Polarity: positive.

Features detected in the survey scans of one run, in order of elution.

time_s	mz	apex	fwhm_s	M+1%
988	652.572	3.6e1	5	-
988	417.324	3.2e1	3	-
989	546.488	1.1e2	9	-
989	620.607	1.0e2	10	-
989	447.366	1.0e2	5	-
989	475.394	8.7e1	13	-
989	621.579	7.5e1	4	-
989	353.290	4.5e1	3	-
989	363.293	4.1e1	7	-
989	732.562	3.8e1	4	-
989	537.500	1.1e2	3	-
989	543.444	9.6e1	4	-
989	545.476	8.3e1	3	-
989	467.424	7.3e1	4	-
989	411.359	7.2e1	6	-
989	575.433	6.4e1	5	-
989	671.551	6.2e1	7	-
989	644.501	6.1e1	17	-
989	426.403	5.8e1	19	-
989	712.625	5.6e1	5	-
989	803.632	4.5e1	6	-
990	451.396	8.2e1	10	-
990	790.615	8.2e1	5	-
990	495.464	7.8e1	6	-
990	473.378	7.6e1	3	-
990	581.581	7.3e1	4	-
990	539.530	7.2e1	4	-
990	809.556	6.9e1	6	-
990	553.549	6.4e1	9	-
990	593.586	6.4e1	4	-
990	446.357	6.3e1	6	-
990	716.558	5.8e1	14	-
990	726.628	4.4e1	6	-
990	746.574	1.1e2	21	-
990	508.481	1.0e2	19	-
990	602.553	1.0e2	5	-
990	559.477	9.4e1	5	-
990	449.381	8.5e1	28	-
990	765.538	7.7e1	4	-
990	512.523	7.3e1	13	-
990	660.639	6.3e1	3	-
990	654.593	5.7e1	8	-
990	382.342	5.3e1	6	-
990	406.344	4.8e1	9	-
990	688.676	4.7e1	4	-
991	622.616	9.6e1	5	-
991	453.403	8.9e1	5	-
991	533.385	6.6e1	4	-
991	630.483	5.8e1	7	-
991	554.436	5.4e1	7	-
991	713.608	4.8e1	2	-
991	682.617	4.6e1	4	-
991	704.707	3.9e1	8	-
991	432.350	2.9e1	4	-
991	714.580	9.4e1	6	-
991	610.619	8.6e1	9	-
991	579.560	7.9e1	5	-
991	425.386	7.3e1	5	-
991	704.547	5.9e1	7	-
991	514.432	5.5e1	6	-
991	624.647	5.3e1	4	-
991	747.591	5.1e1	6	-
991	355.302	4.7e1	4	-
991	428.411	3.1e1	6	-
992	450.397	8.7e1	5	-
992	758.600	8.6e1	8	-
992	532.473	8.6e1	8	-
992	721.510	8.0e1	7	-
992	698.605	7.6e1	18	-
992	217.109	5.8e1	3	-
992	368.312	5.6e1	7	-
992	760.590	4.4e1	4	-
992	589.529	7.9e1	5	-
992	558.486	7.9e1	7	-
992	421.357	6.6e1	17	-
992	660.503	6.0e1	11	-
992	625.523	5.1e1	4	-
992	610.530	4.9e1	6	-
992	632.494	4.0e1	5	-
992	112.091	3.1e1	8	-
993	436.389	9.6e1	22	-
993	467.400	9.2e1	3	-
993	492.449	7.9e1	13	-
993	501.415	7.8e1	4	-
993	684.216	3.3e1	4	-
993	714.588	1.1e2	8	-
993	561.495	1.1e2	6	-
993	462.400	7.0e1	10	-
993	460.373	6.6e1	4	-
993	655.555	6.3e1	15	-
993	609.611	6.1e1	7	-
993	497.484	5.0e1	6	-
993	470.464	4.8e1	6	-
993	365.289	4.4e1	8	-
994	631.561	8.8e1	5	-
994	499.409	8.5e1	5	-
994	473.365	8.3e1	4	-
994	349.296	5.1e1	5	-
994	402.297	4.7e1	13	-
994	413.284	3.7e1	3	-
994	195.124	3.6e1	9	-
994	417.319	3.6e1	6	-
994	353.297	3.5e1	6	-
994	484.497	3.1e1	5	-
994	587.486	1.1e2	14	-
994	537.502	8.5e1	3	-
994	437.380	8.5e1	4	-
994	463.390	7.5e1	3	-
994	504.442	7.0e1	9	-
994	583.495	6.9e1	4	-
994	377.306	6.6e1	8	-
994	715.574	6.3e1	6	-
994	539.534	6.0e1	4	-
994	674.652	5.5e1	9	-
994	458.362	3.5e1	5	-
995	735.468	1.1e2	5	-
995	563.531	9.7e1	7	-
995	380.324	8.3e1	12	-
995	671.559	7.8e1	5	-
995	533.375	5.9e1	3	-
995	699.579	5.7e1	5	-
995	672.645	5.2e1	4	-
995	678.684	5.0e1	5	-
995	666.695	3.9e1	5	-
995	182.193	3.4e1	9	-
995	452.404	1.0e2	10	-
995	443.349	8.7e1	5	-
995	555.457	7.8e1	5	-
995	672.550	7.4e1	4	-
995	645.531	7.1e1	4	-
995	490.420	6.5e1	3	-
995	737.480	3.1e1	4	-
996	451.390	8.4e1	5	-
996	408.362	7.9e1	4	-
996	515.420	7.4e1	4	-
996	674.517	5.6e1	5	-
996	795.562	4.3e1	7	-
996	384.351	3.7e1	3	-
996	752.556	3.6e1	5	-
997	601.506	1.1e2	14	-
997	507.463	9.6e1	12	-
997	560.507	9.3e1	6	-
997	597.512	8.6e1	10	-
997	662.657	8.5e1	12	-
997	599.507	8.4e1	5	-
997	574.437	8.0e1	8	-
997	585.501	8.0e1	5	-
997	685.584	7.7e1	6	-
997	703.558	7.4e1	10	-
997	422.370	7.1e1	3	-
997	561.429	5.6e1	3	-
997	349.288	3.9e1	4	-
997	403.304	3.9e1	3	-
997	612.197	3.6e1	4	-
997	478.428	8.1e1	10	-
997	546.493	8.1e1	7	-
997	367.312	7.6e1	15	-
997	686.559	6.6e1	4	-
997	619.592	6.3e1	5	-
997	553.457	5.8e1	4	-
997	760.586	5.7e1	4	-
997	471.359	5.1e1	3	-
997	742.622	5.1e1	11	-
997	711.594	4.5e1	5	-
997	541.559	3.4e1	5	-
998	684.588	9.6e1	10	-
998	616.578	7.8e1	4	-
998	640.560	6.9e1	3	-
998	567.466	6.4e1	6	-
998	393.319	6.3e1	9	-
998	406.341	4.7e1	6	-
998	837.609	4.6e1	6	-
998	195.122	3.5e1	8	-
998	646.616	8.6e1	6	-
998	511.501	7.1e1	8	-
998	671.570	6.5e1	3	-
998	641.551	5.8e1	4	-
998	533.370	5.2e1	3	-
998	651.526	5.1e1	5	-
998	747.577	4.7e1	3	-
998	352.307	4.1e1	11	-
999	622.629	9.8e1	12	50
999	517.432	9.7e1	3	-
999	493.437	8.3e1	9	-
999	545.474	7.8e1	3	-
999	638.664	5.0e1	4	-
999	793.596	4.3e1	4	-
999	692.702	3.7e1	6	-
999	680.712	3.0e1	5	-
999	878.678	2.9e1	4	-
999	443.336	7.1e1	5	-
999	429.316	6.8e1	11	-
999	589.551	5.4e1	4	-
999	787.302	4.9e1	3	-
999	409.359	4.9e1	9	-
1000	608.606	1.1e2	24	-
1000	634.618	9.4e1	4	-
1000	513.419	9.1e1	14	-
1000	506.470	8.6e1	6	-
1000	610.619	7.6e1	4	-
1000	647.601	7.4e1	3	-
1000	664.673	6.7e1	4	-
1000	788.606	5.9e1	3	-
1000	368.313	5.6e1	5	-
1000	412.381	4.0e1	4	-
1000	322.295	3.6e1	6	-
1000	483.419	1.1e2	4	-
1000	450.409	1.0e2	8	-
1000	530.441	1.0e2	10	-
1000	464.417	8.7e1	26	-
1000	602.556	8.7e1	3	-
1000	501.396	8.0e1	4	-
1000	398.369	5.7e1	8	-
1000	457.361	5.2e1	6	-
1000	545.381	3.9e1	8	-
1001	560.521	9.3e1	4	-
1001	415.297	9.1e1	6	-
1001	561.509	9.1e1	5	-
1001	411.360	6.9e1	7	-
1001	448.391	6.9e1	4	-
1001	471.365	6.0e1	9	-
1001	451.399	1.0e2	10	-
1001	626.549	9.8e1	5	-
1001	607.562	8.8e1	4	-
1001	533.378	7.7e1	7	-
1001	419.359	7.5e1	4	-
1001	511.492	6.2e1	4	-
1001	217.105	5.3e1	4	-
1001	668.605	5.1e1	7	-
1001	375.344	3.8e1	3	-
1002	261.151	1.0e2	5	-
1002	461.381	1.0e2	22	-
1002	463.404	9.9e1	7	-
1002	465.411	9.8e1	25	-
1002	707.508	6.2e1	5	-
1002	567.570	5.7e1	8	-
1002	716.563	5.1e1	5	-
1002	688.669	4.7e1	7	-
1002	444.351	4.5e1	3	-
1002	383.335	3.2e1	4	-
1002	791.610	2.9e1	5	-
1002	634.630	9.7e1	4	-
1002	261.147	9.3e1	6	-
1002	527.428	9.3e1	5	-
1002	495.453	9.2e1	23	-
1002	657.543	8.7e1	5	-
1002	476.414	7.6e1	34	-
1002	425.380	7.2e1	9	-
1002	599.509	7.1e1	3	-
1002	749.548	5.8e1	4	-
1002	370.338	3.0e1	5	-
1003	622.614	1.0e2	6	-
1003	531.458	9.6e1	3	-
1003	478.422	7.8e1	8	-
1003	644.500	7.7e1	12	-
1003	784.598	7.5e1	4	-
1003	453.409	6.9e1	8	-
1003	474.388	5.6e1	6	-
1003	635.428	3.9e1	5	-
1003	534.501	9.4e1	5	-
1003	549.508	8.5e1	4	-
1003	433.348	5.5e1	17	-
1003	676.682	4.9e1	4	-
1003	667.554	4.8e1	8	-
1003	368.321	3.9e1	3	-
1004	547.486	1.0e2	5	-
1004	437.382	9.6e1	10	-
1004	372.324	9.4e1	3	-
1004	475.400	9.1e1	14	-
1004	593.582	8.0e1	11	-
1004	650.664	7.9e1	6	-
1004	617.468	7.6e1	5	-
1004	672.646	5.2e1	5	-
1004	102.092	5.0e1	4	-
1004	420.359	4.7e1	9	-
1004	745.586	4.6e1	8	-
1004	336.300	3.7e1	4	-
1004	535.500	8.4e1	7	-
1004	674.663	5.6e1	4	-
1004	661.640	4.1e1	15	-
1004	570.593	3.2e1	4	-
1005	620.614	1.0e2	8	-
1005	613.508	9.9e1	12	-
1005	477.416	9.1e1	7	-
1005	499.401	8.5e1	7	-
1005	490.433	7.2e1	17	-
1005	605.586	6.8e1	4	-
1005	512.528	4.9e1	6	-
1005	582.595	9.8e1	5	-
1005	568.581	9.7e1	7	-
1005	521.478	9.7e1	17	-
1005	565.538	9.3e1	3	-
1005	626.556	9.2e1	5	-
1005	273.167	8.6e1	6	-
1005	555.460	7.5e1	5	-
1005	641.543	6.6e1	6	-
1005	640.558	6.6e1	4	-
1005	746.570	6.6e1	5	-
1005	924.284	5.9e1	8	86
1005	395.338	5.5e1	12	-
1005	291.255	5.3e1	43	-
1005	688.516	4.3e1	5	-
1005	359.245	3.8e1	3	-
1006	616.479	9.7e1	9	-
1006	684.583	9.6e1	6	-
1006	646.623	9.2e1	9	-
1006	567.457	5.8e1	4	-
1006	554.456	5.5e1	4	-
1006	716.575	5.2e1	4	-
1006	382.337	4.6e1	12	-
1006	472.382	4.5e1	12	-
1006	760.597	3.7e1	6	-
1006	215.126	3.4e1	15	-
1006	536.171	3.3e1	5	-
1006	602.565	1.1e2	7	-
1006	646.630	7.6e1	4	-
1006	448.380	7.0e1	9	-
1006	934.672	6.7e1	4	-
1006	217.108	6.5e1	6	-
1006	641.532	6.4e1	6	-
1006	462.398	6.2e1	16	-
1006	697.579	5.0e1	6	-
1006	385.303	4.6e1	5	-
1006	712.596	4.6e1	6	-
1006	182.193	4.2e1	12	-
1006	652.681	3.8e1	5	-
1006	389.286	3.6e1	7	-
1006	927.260	3.5e1	3	-
1007	494.458	1.1e2	5	-
1007	622.624	9.5e1	2	-
1007	491.421	9.2e1	4	-
1007	541.448	7.9e1	3	-
1007	464.408	7.4e1	6	-
1007	744.587	7.4e1	13	-
1007	435.367	7.2e1	3	-
1007	516.436	6.4e1	7	-
1007	313.239	6.4e1	19	-
1007	663.476	6.0e1	4	-
1007	654.216	4.8e1	4	-
1007	570.600	3.3e1	3	-
1007	536.181	2.8e1	6	-
1007	459.358	1.0e2	17	-
1007	603.530	9.7e1	5	-
1007	505.443	9.0e1	8	-
1007	380.329	8.7e1	15	-
1007	492.453	7.6e1	8	-
1007	591.572	7.5e1	3	-
1007	425.374	7.3e1	4	-
1007	381.324	6.2e1	16	-
1007	671.563	6.1e1	4	-
1007	511.492	6.1e1	3	-
1007	498.500	5.9e1	10	-
1007	644.494	5.7e1	6	-
1007	405.315	5.0e1	11	-
1007	631.120	3.4e1	3	-
1008	102.086	6.5e1	7	-
1008	500.405	5.7e1	16	-
1008	711.596	5.2e1	4	-
1008	788.627	5.1e1	7	-
1008	749.538	4.6e1	4	-
1008	508.476	1.1e2	11	-
1008	452.409	9.8e1	7	-
1008	584.497	9.7e1	13	-
1008	436.386	9.4e1	17	-
1008	569.483	9.4e1	4	-
1008	465.405	9.2e1	5	-
1008	625.524	7.4e1	5	-
1008	367.312	6.2e1	11	-
1008	653.544	5.3e1	4	-
1008	688.680	4.6e1	6	-
1008	740.637	4.6e1	7	-
1008	353.298	3.6e1	4	-
1009	480.443	1.0e2	4	-
1009	579.567	8.9e1	14	-
1009	504.448	7.3e1	9	-
1009	501.404	7.3e1	8	-
1009	627.208	6.4e1	5	-
1009	701.567	6.2e1	4	-
1009	474.398	5.9e1	7	-
1009	402.297	4.8e1	6	-
1009	565.549	9.7e1	10	-
1009	662.641	8.9e1	6	-
1009	411.366	8.5e1	7	-
1009	637.570	8.4e1	4	-
1009	648.647	8.1e1	3	-
1009	422.367	7.8e1	14	-
1009	502.417	6.3e1	10	-
1009	699.608	6.2e1	7	-
1009	511.400	4.9e1	7	-
1009	704.695	4.4e1	6	-
1009	758.601	4.2e1	7	-
1009	427.392	4.1e1	5	-
1009	542.565	3.1e1	4	-
1009	331.209	3.0e1	4	-
1010	644.603	7.4e1	4	-
1010	585.499	7.3e1	8	-
1010	408.366	6.9e1	4	-
1010	686.549	5.7e1	8	-
1010	368.311	5.0e1	6	-
1010	679.461	4.2e1	3	-
